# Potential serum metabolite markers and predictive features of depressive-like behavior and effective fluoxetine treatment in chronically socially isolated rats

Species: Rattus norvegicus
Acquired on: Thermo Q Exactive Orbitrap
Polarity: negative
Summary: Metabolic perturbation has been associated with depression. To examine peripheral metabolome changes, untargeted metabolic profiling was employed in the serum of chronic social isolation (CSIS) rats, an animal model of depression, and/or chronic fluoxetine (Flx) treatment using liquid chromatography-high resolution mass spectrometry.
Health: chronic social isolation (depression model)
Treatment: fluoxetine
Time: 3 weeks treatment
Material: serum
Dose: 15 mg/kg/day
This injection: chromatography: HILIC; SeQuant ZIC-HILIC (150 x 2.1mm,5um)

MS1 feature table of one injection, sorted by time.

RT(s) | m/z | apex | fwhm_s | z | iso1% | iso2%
149 | 259.130 | 9.4e4 | 10 | - | - | -
149 | 116.052 | 5.8e4 | 20 | - | - | -
149 | 144.068 | 2.2e4 | 65 | - | - | -
149 | 140.036 | 1.9e4 | 30 | - | - | -
149 | 69.009 | 1.7e4 | 20 | - | - | -
153 | 88.013 | 4.7e5 | 17 | - | - | -
153 | 146.047 | 4.4e5 | 13 | - | - | -
153 | 74.025 | 6.1e4 | 10 | - | - | -
153 | 188.057 | 6.0e4 | 13 | - | - | -
153 | 493.244 | 5.7e4 | 20 | - | - | -
153 | 262.987 | 5.5e4 | 17 | - | - | -
153 | 330.029 | 4.9e4 | 13 | - | - | -
153 | 223.046 | 2.5e4 | 13 | - | - | -
153 | 87.031 | 2.4e4 | 20 | - | - | -
156 | 187.043 | 2.5e5 | 36 | 1 | 8 | -
156 | 635.453 | 2.3e5 | 17 | 1 | 44 | -
156 | 102.021 | 1.4e5 | 23 | - | - | -
156 | 670.418 | 1.1e5 | 13 | 1 | 50 | -
156 | 496.274 | 9.0e4 | 17 | - | - | -
156 | 356.154 | 6.7e4 | 13 | - | - | -
156 | 148.992 | 6.7e4 | 23 | - | - | -
156 | 140.997 | 5.3e4 | 13 | - | - | -
156 | 86.988 | 3.9e4 | 13 | - | - | -
156 | 395.008 | 3.5e4 | 13 | - | - | -
156 | 135.896 | 3.0e4 | 36 | - | - | -
156 | 154.997 | 2.6e4 | 20 | - | - | -
156 | 142.994 | 2.2e4 | 20 | - | - | -
156 | 172.041 | 1.7e4 | 30 | - | - | -
159 | 315.083 | 4.7e5 | 10 | - | - | -
159 | 290.063 | 3.4e5 | 10 | - | - | -
159 | 142.052 | 3.3e5 | 20 | - | - | -
159 | 218.013 | 3.3e5 | 13 | - | - | -
159 | 71.014 | 2.2e5 | 36 | - | - | -
159 | 605.406 | 1.3e5 | 13 | - | - | -
159 | 111.021 | 9.3e4 | 13 | - | - | -
159 | 136.893 | 7.8e4 | 30 | - | - | -
159 | 204.088 | 7.1e4 | 10 | - | - | -
159 | 199.806 | 4.1e4 | 30 | - | - | -
159 | 345.101 | 3.6e4 | 17 | - | - | -
159 | 138.032 | 3.2e4 | 49 | - | - | -
159 | 185.119 | 1.4e4 | 30 | - | - | -
163 | 642.386 | 2.8e5 | 13 | 1 | 40 | 14
163 | 205.036 | 9.9e4 | 17 | - | - | -
163 | 89.036 | 8.4e4 | 23 | - | - | -
163 | 203.020 | 5.7e4 | 17 | - | - | -
163 | 160.008 | 3.3e4 | 13 | - | - | -
166 | 252.088 | 5.8e5 | 10 | 1 | 30 | -
166 | 189.058 | 3.6e5 | 13 | - | - | -
166 | 615.367 | 2.5e5 | 17 | 1 | 41 | 45
166 | 105.020 | 2.2e5 | 27 | - | - | -
166 | 168.068 | 2.0e5 | 13 | - | - | -
166 | 177.041 | 1.9e5 | 13 | - | - | -
166 | 577.374 | 1.7e5 | 13 | 1 | 46 | -
166 | 133.015 | 1.7e5 | 33 | - | - | -
166 | 89.048 | 1.7e5 | 13 | - | - | -
166 | 72.993 | 1.5e5 | 23 | - | - | -
166 | 262.003 | 1.5e5 | 16 | - | - | -
166 | 124.078 | 1.3e5 | 10 | - | - | -
166 | 145.052 | 1.3e5 | 26 | - | - | -
166 | 203.057 | 1.1e5 | 40 | - | - | -
166 | 134.055 | 7.8e4 | 33 | - | - | -
166 | 151.041 | 7.7e4 | 26 | - | - | -
166 | 306.995 | 7.5e4 | 13 | - | - | -
166 | 80.966 | 5.5e4 | 23 | - | - | -
166 | 321.011 | 5.3e4 | 13 | - | - | -
166 | 159.031 | 4.8e4 | 20 | - | - | -
166 | 203.998 | 4.4e4 | 13 | - | - | -
166 | 135.031 | 3.9e4 | 33 | - | - | -
166 | 202.052 | 2.7e4 | 29 | - | - | -
166 | 249.098 | 2.5e4 | 23 | - | - | -
166 | 138.021 | 1.6e4 | 49 | - | - | -
169 | 202.073 | 4.0e5 | 13 | - | - | -
169 | 243.064 | 2.3e5 | 13 | - | - | -
169 | 806.416 | 2.1e5 | 10 | - | - | -
169 | 161.023 | 1.6e5 | 16 | - | - | -
169 | 234.062 | 1.4e5 | 16 | - | - | -
169 | 174.078 | 1.2e5 | 16 | - | - | -
169 | 219.069 | 8.9e4 | 20 | - | - | -
169 | 503.084 | 8.8e4 | 13 | - | - | -
169 | 162.840 | 3.3e4 | 10 | - | - | -
169 | 99.046 | 3.3e4 | 36 | - | - | -
169 | 79.957 | 3.0e4 | 27 | - | - | -
169 | 392.048 | 2.9e4 | 20 | - | - | -
173 | 564.079 | 5.2e5 | 13 | - | - | -
173 | 611.069 | 3.7e5 | 13 | - | - | -
173 | 347.117 | 3.3e5 | 16 | 1 | 18 | -
173 | 778.385 | 1.9e5 | 13 | - | - | -
173 | 680.402 | 1.9e5 | 10 | - | - | -
173 | 89.047 | 1.4e5 | 36 | - | - | -
173 | 208.066 | 1.3e5 | 20 | - | - | -
173 | 254.013 | 1.3e5 | 13 | - | - | -
173 | 247.028 | 1.1e5 | 16 | - | - | -
173 | 708.434 | 1.1e5 | 16 | - | - | -
173 | 200.021 | 7.0e4 | 13 | - | - | -
173 | 494.258 | 5.4e4 | 16 | - | - | -
173 | 292.122 | 5.1e4 | 29 | - | - | -
173 | 265.148 | 5.0e4 | 39 | - | - | -
173 | 82.030 | 2.2e4 | 20 | - | - | -
176 | 467.022 | 4.6e5 | 10 | - | - | -
176 | 84.952 | 4.0e5 | 10 | - | - | -
176 | 134.039 | 3.8e5 | 20 | - | - | -
176 | 464.301 | 3.6e5 | 16 | 1 | 33 | -
176 | 133.031 | 2.6e5 | 16 | - | - | -
176 | 484.001 | 2.4e5 | 16 | - | - | -
176 | 128.032 | 2.3e5 | 16 | - | - | -
176 | 453.043 | 1.8e5 | 13 | - | - | -
176 | 178.028 | 1.8e5 | 13 | - | - | -
176 | 146.062 | 1.6e5 | 13 | - | - | -
176 | 426.050 | 1.6e5 | 13 | - | - | -
176 | 128.041 | 1.4e5 | 19 | - | - | -
176 | 164.013 | 1.4e5 | 23 | - | - | -
176 | 131.039 | 1.4e5 | 16 | - | - | -
176 | 153.020 | 1.2e5 | 20 | - | - | -
176 | 232.976 | 6.8e4 | 16 | - | - | -
176 | 134.866 | 5.4e4 | 42 | - | - | -
176 | 157.873 | 4.8e4 | 26 | - | - | -
176 | 166.010 | 4.7e4 | 23 | - | - | -
176 | 68.253 | 4.5e4 | 13 | - | - | -
176 | 523.327 | 4.5e4 | 20 | - | - | -
176 | 149.062 | 4.3e4 | 23 | - | - | -
176 | 128.075 | 3.6e4 | 19 | - | - | -
176 | 522.014 | 3.2e4 | 13 | - | - | -
176 | 164.892 | 2.5e4 | 59 | - | - | -
176 | 165.031 | 1.3e4 | 36 | - | - | -
179 | 179.003 | 4.3e5 | 13 | - | - | -
179 | 456.060 | 3.6e5 | 16 | - | - | -
179 | 233.013 | 2.8e5 | 13 | - | - | -
179 | 279.060 | 2.0e5 | 16 | 1 | 17 | -
179 | 187.026 | 1.7e5 | 16 | - | - | -
179 | 227.961 | 1.4e5 | 16 | - | - | -
179 | 188.950 | 1.3e5 | 53 | - | - | -
179 | 108.047 | 1.3e5 | 16 | - | - | -
179 | 129.034 | 1.3e5 | 16 | - | - | -
179 | 218.067 | 1.0e5 | 19 | - | - | -
179 | 188.057 | 6.9e4 | 23 | - | - | -
179 | 79.957 | 6.4e4 | 16 | - | - | -
179 | 263.092 | 6.3e4 | 13 | - | - | -
179 | 231.088 | 4.3e4 | 26 | - | - | -
179 | 243.968 | 4.3e4 | 32 | - | - | -
179 | 362.164 | 3.8e4 | 26 | - | - | -
179 | 459.108 | 3.8e4 | 16 | - | - | -
179 | 120.047 | 3.6e4 | 20 | - | - | -
179 | 143.036 | 3.6e4 | 23 | - | - | -
179 | 174.042 | 3.4e4 | 16 | - | - | -
179 | 371.135 | 3.1e4 | 19 | - | - | -
179 | 260.004 | 3.1e4 | 16 | - | - | -
179 | 185.995 | 2.7e4 | 23 | - | - | -
179 | 216.052 | 2.6e4 | 32 | - | - | -
179 | 122.026 | 2.5e4 | 69 | - | - | -
179 | 122.001 | 2.5e4 | 52 | - | - | -
179 | 144.047 | 2.3e4 | 59 | - | - | -
179 | 234.045 | 2.2e4 | 13 | - | - | -
179 | 886.554 | 1.9e4 | 32 | - | - | -
179 | 94.005 | 1.7e4 | 23 | - | - | -
182 | 190.073 | 2.3e5 | 13 | - | - | -
182 | 164.052 | 1.6e5 | 13 | - | - | -
182 | 363.166 | 1.4e5 | 13 | - | - | -
182 | 373.150 | 8.6e4 | 10 | - | - | -
182 | 364.997 | 6.8e4 | 16 | - | - | -
182 | 136.992 | 6.7e4 | 26 | - | - | -
182 | 194.013 | 5.5e4 | 10 | - | - | -
182 | 487.237 | 5.4e4 | 13 | - | - | -
182 | 278.100 | 4.5e4 | 16 | - | - | -
182 | 246.098 | 4.4e4 | 13 | - | - | -
182 | 305.124 | 4.1e4 | 23 | - | - | -
182 | 136.864 | 3.2e4 | 33 | - | - | -
182 | 291.000 | 2.7e4 | 20 | - | - | -
182 | 191.032 | 2.7e4 | 19 | - | - | -
182 | 432.213 | 2.3e4 | 16 | - | - | -
186 | 240.034 | 2.5e5 | 13 | - | - | -
186 | 486.017 | 1.8e5 | 10 | - | - | -
186 | 230.013 | 1.8e5 | 16 | - | - | -
186 | 461.123 | 8.9e4 | 10 | - | - | -
186 | 197.013 | 6.7e4 | 16 | - | - | -
186 | 279.090 | 2.9e4 | 13 | - | - | -
186 | 235.083 | 2.0e4 | 26 | - | - | -
189 | 100.935 | 2.4e5 | 39 | - | - | -
189 | 147.031 | 2.0e5 | 19 | - | - | -
189 | 201.089 | 1.4e5 | 16 | - | - | -
189 | 110.959 | 1.4e5 | 16 | - | - | -
189 | 248.078 | 1.3e5 | 23 | - | - | -
189 | 173.010 | 1.2e5 | 19 | - | - | -
189 | 266.994 | 9.8e4 | 13 | - | - | -
189 | 71.014 | 9.8e4 | 13 | - | - | -
189 | 414.096 | 6.2e4 | 13 | - | - | -
189 | 428.066 | 5.7e4 | 13 | - | - | -
189 | 510.014 | 4.0e4 | 13 | - | - | -
189 | 335.023 | 2.7e4 | 13 | - | - | -
189 | 203.038 | 1.2e4 | 13 | - | - | -
192 | 239.077 | 2.7e5 | 19 | - | - | -
192 | 491.032 | 2.3e5 | 16 | - | - | -
192 | 247.063 | 1.6e5 | 19 | - | - | -
192 | 119.032 | 1.5e5 | 16 | - | - | -
192 | 144.925 | 1.4e5 | 23 | - | - | -
192 | 115.922 | 1.2e5 | 29 | - | - | -
192 | 488.033 | 1.1e5 | 13 | - | - | -
192 | 324.969 | 1.0e5 | 16 | - | - | -
192 | 228.034 | 1.0e5 | 16 | - | - | -
192 | 513.014 | 9.9e4 | 16 | - | - | -
192 | 155.013 | 7.8e4 | 13 | - | - | -
192 | 508.059 | 4.3e4 | 13 | - | - | -
192 | 162.840 | 4.1e4 | 13 | - | - | -
192 | 744.309 | 3.6e4 | 16 | - | - | -
192 | 321.970 | 3.3e4 | 16 | - | - | -
192 | 180.982 | 3.1e4 | 13 | - | - | -
192 | 61.254 | 2.9e4 | 16 | - | - | -
192 | 101.935 | 2.9e4 | 36 | - | - | -
192 | 282.936 | 1.8e4 | 23 | - | - | -
195 | 133.993 | 1.2e5 | 16 | - | - | -
195 | 489.017 | 1.1e5 | 13 | - | - | -
195 | 72.993 | 8.7e4 | 19 | - | - | -
195 | 112.973 | 8.6e4 | 13 | - | - | -
195 | 199.806 | 4.6e4 | 13 | - | - | -
195 | 510.998 | 4.6e4 | 13 | - | - | -
195 | 445.114 | 4.6e4 | 16 | - | - | -
195 | 160.843 | 4.2e4 | 16 | - | - | -
195 | 225.062 | 4.0e4 | 46 | - | - | -
195 | 242.049 | 3.1e4 | 16 | - | - | -
195 | 322.953 | 1.5e4 | 13 | - | - | -
198 | 360.093 | 1.0e5 | 13 | - | - | -
198 | 224.804 | 7.1e4 | 13 | - | - | -
198 | 281.089 | 6.6e4 | 19 | - | - | -
198 | 280.939 | 1.9e4 | 29 | - | - | -
202 | 417.140 | 8.1e4 | 13 | - | - | -
202 | 472.037 | 3.2e4 | 13 | - | - | -
205 | 524.123 | 2.7e5 | 10 | - | - | -
208 | 146.062 | 5.5e5 | 10 | - | - | -
208 | 149.046 | 5.5e5 | 16 | - | - | -
208 | 152.013 | 5.3e5 | 13 | - | - | -
208 | 71.014 | 4.9e5 | 16 | - | - | -
208 | 86.000 | 4.8e5 | 29 | - | - | -
208 | 403.197 | 4.5e5 | 23 | - | - | -
208 | 163.041 | 4.0e5 | 26 | - | - | -
208 | 118.905 | 3.7e5 | 29 | - | - | -
208 | 134.050 | 3.6e5 | 13 | - | - | -
208 | 113.026 | 3.6e5 | 16 | - | - | -
208 | 101.025 | 3.4e5 | 16 | - | - | -
208 | 117.057 | 3.3e5 | 55 | - | - | -
208 | 72.993 | 3.2e5 | 13 | - | - | -
208 | 131.039 | 2.8e5 | 13 | - | - | -
208 | 343.140 | 2.6e5 | 10 | - | - | -
208 | 178.052 | 2.4e5 | 16 | - | - | -
208 | 89.048 | 2.3e5 | 19 | - | - | -
208 | 200.058 | 2.2e5 | 10 | - | - | -
208 | 205.036 | 2.1e5 | 19 | - | - | -
208 | 373.150 | 2.0e5 | 10 | - | - | -
208 | 157.015 | 1.7e5 | 19 | - | - | -
208 | 253.035 | 1.6e5 | 19 | - | - | -
208 | 108.023 | 1.5e5 | 13 | - | - | -
208 | 401.181 | 1.4e5 | 10 | - | - | -
208 | 227.017 | 1.3e5 | 10 | - | - | -
208 | 147.013 | 1.3e5 | 16 | - | - | -
208 | 105.020 | 1.3e5 | 16 | - | - | -
208 | 151.041 | 1.2e5 | 19 | - | - | -
208 | 512.268 | 1.2e5 | 10 | - | - | -
208 | 165.056 | 1.1e5 | 10 | - | - | -
208 | 119.071 | 1.0e5 | 26 | - | - | -
208 | 164.036 | 1.0e5 | 10 | - | - | -
208 | 143.072 | 9.6e4 | 13 | - | - | -
208 | 162.983 | 6.8e4 | 45 | - | - | -
208 | 183.006 | 6.1e4 | 29 | - | - | -
211 | 93.034 | 5.3e5 | 16 | - | - | -
211 | 128.934 | 5.2e5 | 19 | - | - | -
211 | 79.957 | 5.0e5 | 16 | - | - | -
211 | 75.009 | 4.6e5 | 16 | - | - | -
211 | 145.052 | 4.5e5 | 13 | - | - | -
211 | 217.015 | 4.3e5 | 16 | - | - | -
211 | 284.968 | 4.3e5 | 13 | - | - | -
211 | 160.062 | 3.8e5 | 13 | - | - | -
211 | 130.060 | 3.2e5 | 13 | - | - | -
211 | 131.036 | 3.2e5 | 13 | - | - | -
211 | 171.984 | 2.9e5 | 16 | - | - | -
211 | 133.015 | 2.7e5 | 16 | - | - | -
211 | 116.930 | 2.6e5 | 16 | - | - | -
211 | 265.147 | 2.4e5 | 13 | - | - | -
211 | 201.023 | 2.3e5 | 13 | - | - | -
211 | 267.072 | 2.3e5 | 13 | - | - | -
211 | 199.073 | 2.2e5 | 10 | - | - | -
211 | 325.184 | 2.0e5 | 16 | - | - | -
211 | 345.155 | 1.9e5 | 16 | - | - | -
211 | 83.025 | 1.8e5 | 19 | - | - | -
211 | 165.024 | 1.8e5 | 23 | - | - | -
211 | 255.992 | 1.7e5 | 13 | - | - | -
211 | 258.061 | 1.7e5 | 23 | - | - | -
211 | 688.938 | 1.6e5 | 16 | - | - | -
211 | 79.958 | 1.6e5 | 19 | - | - | -
211 | 120.903 | 1.6e5 | 19 | - | - | -
211 | 166.052 | 1.4e5 | 16 | - | - | -
211 | 163.062 | 1.2e5 | 19 | - | - | -
211 | 161.023 | 1.1e5 | 23 | - | - | -
211 | 130.931 | 1.1e5 | 13 | - | - | -
211 | 79.955 | 1.1e5 | 29 | - | - | -
211 | 130.052 | 1.0e5 | 16 | - | - | -
211 | 63.992 | 9.7e4 | 19 | - | - | -
211 | 209.067 | 8.7e4 | 26 | - | - | -
211 | 125.930 | 6.2e4 | 26 | - | - | -
214 | 162.057 | 4.9e5 | 16 | - | - | -
214 | 116.908 | 4.5e5 | 23 | - | - | -
214 | 99.010 | 2.1e5 | 16 | - | - | -
214 | 268.997 | 2.1e5 | 10 | - | - | -
214 | 119.042 | 1.6e5 | 32 | - | - | -
214 | 171.978 | 1.2e5 | 19 | - | - | -
214 | 203.002 | 1.1e5 | 29 | - | - | -
214 | 221.012 | 1.0e5 | 19 | - | - | -
214 | 140.987 | 9.0e4 | 19 | - | - | -
214 | 126.021 | 7.0e4 | 26 | - | - | -
218 | 210.009 | 5.2e5 | 16 | - | - | -
218 | 407.029 | 4.1e5 | 10 | - | - | -
218 | 218.997 | 1.9e5 | 13 | - | - | -
218 | 135.030 | 8.3e4 | 26 | - | - | -
221 | 287.058 | 2.9e5 | 13 | 1 | 10 | -
221 | 456.952 | 2.8e5 | 13 | - | - | -
221 | 134.896 | 2.3e5 | 26 | - | - | -
221 | 182.031 | 7.3e4 | 36 | - | - | -
221 | 365.070 | 3.5e4 | 16 | - | - | -
224 | 160.992 | 1.4e5 | 16 | - | - | -
224 | 188.950 | 6.1e4 | 16 | - | - | -
224 | 435.075 | 5.4e4 | 16 | - | - | -
224 | 317.068 | 5.2e4 | 13 | - | - | -
224 | 180.879 | 3.4e4 | 10 | - | - | -
227 | 89.022 | 3.4e5 | 13 | - | - | -
227 | 239.078 | 2.2e5 | 16 | 1 | 9 | -
227 | 187.020 | 1.9e5 | 13 | - | - | -
227 | 246.008 | 1.7e5 | 26 | - | - | -
227 | 289.002 | 1.3e5 | 20 | - | - | -
227 | 237.062 | 8.0e4 | 13 | - | - | -
227 | 885.550 | 3.9e4 | 43 | - | - | -
227 | 177.078 | 2.3e4 | 13 | - | - | -
227 | 259.987 | 1.9e4 | 13 | - | - | -
227 | 165.057 | 1.7e4 | 32 | - | - | -
227 | 287.125 | 1.6e4 | 13 | - | - | -
227 | 74.033 | 1.6e4 | 16 | - | - | -
227 | 159.031 | 1.6e4 | 42 | - | - | -
231 | 230.013 | 5.1e5 | 23 | 1 | 8 | 4
231 | 212.042 | 3.7e5 | 16 | - | - | -
231 | 149.047 | 2.0e5 | 20 | - | - | -
231 | 301.959 | 1.3e5 | 13 | - | - | -
231 | 116.037 | 1.1e5 | 13 | - | - | -
231 | 257.078 | 8.4e4 | 13 | - | - | -
231 | 269.088 | 8.0e4 | 13 | - | - | -
231 | 190.019 | 7.4e4 | 16 | - | - | -
231 | 74.025 | 6.8e4 | 13 | - | - | -
231 | 208.033 | 6.1e4 | 13 | - | - | -
231 | 181.019 | 5.4e4 | 16 | - | - | -
231 | 307.140 | 2.5e4 | 16 | - | - | -
231 | 196.046 | 2.3e4 | 23 | - | - | -
231 | 199.806 | 2.2e4 | 13 | - | - | -
231 | 273.034 | 2.2e4 | 13 | - | - | -
231 | 114.025 | 1.7e4 | 20 | - | - | -
231 | 275.113 | 1.6e4 | 29 | - | - | -
234 | 194.050 | 5.0e5 | 23 | - | - | -
234 | 209.042 | 4.0e5 | 16 | - | - | -
234 | 203.998 | 3.3e5 | 19 | 1 | 6 | -
234 | 88.041 | 1.9e5 | 16 | 1 | 10 | -
234 | 244.064 | 1.6e5 | 16 | - | - | -
234 | 144.068 | 1.3e5 | 19 | - | - | -
234 | 320.073 | 7.8e4 | 13 | - | - | -
234 | 251.052 | 7.0e4 | 16 | - | - | -
234 | 274.074 | 5.4e4 | 13 | - | - | -
234 | 170.047 | 5.2e4 | 16 | - | - | -
234 | 233.013 | 4.7e4 | 19 | - | - | -
234 | 150.036 | 4.3e4 | 16 | - | - | -
234 | 197.046 | 4.1e4 | 19 | - | - | -
234 | 214.881 | 3.6e4 | 19 | - | - | -
234 | 203.057 | 3.2e4 | 26 | - | - | -
234 | 314.990 | 2.7e4 | 10 | - | - | -
234 | 243.067 | 2.7e4 | 16 | - | - | -
234 | 62.000 | 2.0e4 | 16 | - | - | -
234 | 112.042 | 1.7e4 | 13 | - | - | -
234 | 161.885 | 1.6e4 | 16 | - | - | -
234 | 399.166 | 1.6e4 | 13 | - | - | -
234 | 218.068 | 1.5e4 | 43 | - | - | -
234 | 216.877 | 1.4e4 | 16 | - | - | -
234 | 124.042 | 1.4e4 | 16 | - | - | -
234 | 324.975 | 1.4e4 | 16 | - | - | -
234 | 165.020 | 1.3e4 | 13 | - | - | -
237 | 277.074 | 2.4e5 | 19 | 1 | 12 | -
237 | 202.073 | 1.2e5 | 13 | - | - | -
237 | 115.022 | 9.7e4 | 46 | - | - | -
237 | 307.084 | 9.2e4 | 19 | 1 | 13 | -
237 | 248.077 | 7.9e4 | 13 | - | - | -
237 | 204.088 | 7.3e4 | 16 | - | - | -
237 | 85.030 | 6.3e4 | 16 | - | - | -
237 | 276.077 | 5.2e4 | 26 | - | - | -
237 | 248.922 | 5.1e4 | 19 | - | - | -
237 | 201.058 | 4.7e4 | 23 | - | - | -
237 | 173.027 | 3.0e4 | 29 | - | - | -
237 | 167.024 | 2.7e4 | 13 | - | - | -
237 | 159.888 | 2.4e4 | 16 | - | - | -
237 | 360.057 | 2.4e4 | 16 | - | - | -
237 | 886.554 | 2.2e4 | 46 | - | - | -
237 | 292.086 | 2.1e4 | 36 | - | - | -
237 | 466.193 | 2.0e4 | 16 | - | - | -
237 | 306.088 | 2.0e4 | 19 | - | - | -
237 | 226.057 | 2.0e4 | 23 | - | - | -
237 | 267.047 | 1.9e4 | 26 | - | - | -
237 | 223.009 | 1.8e4 | 19 | - | - | -
237 | 401.182 | 1.3e4 | 33 | - | - | -
240 | 129.057 | 5.7e5 | 89 | - | - | -
240 | 103.041 | 5.0e5 | 16 | - | - | -
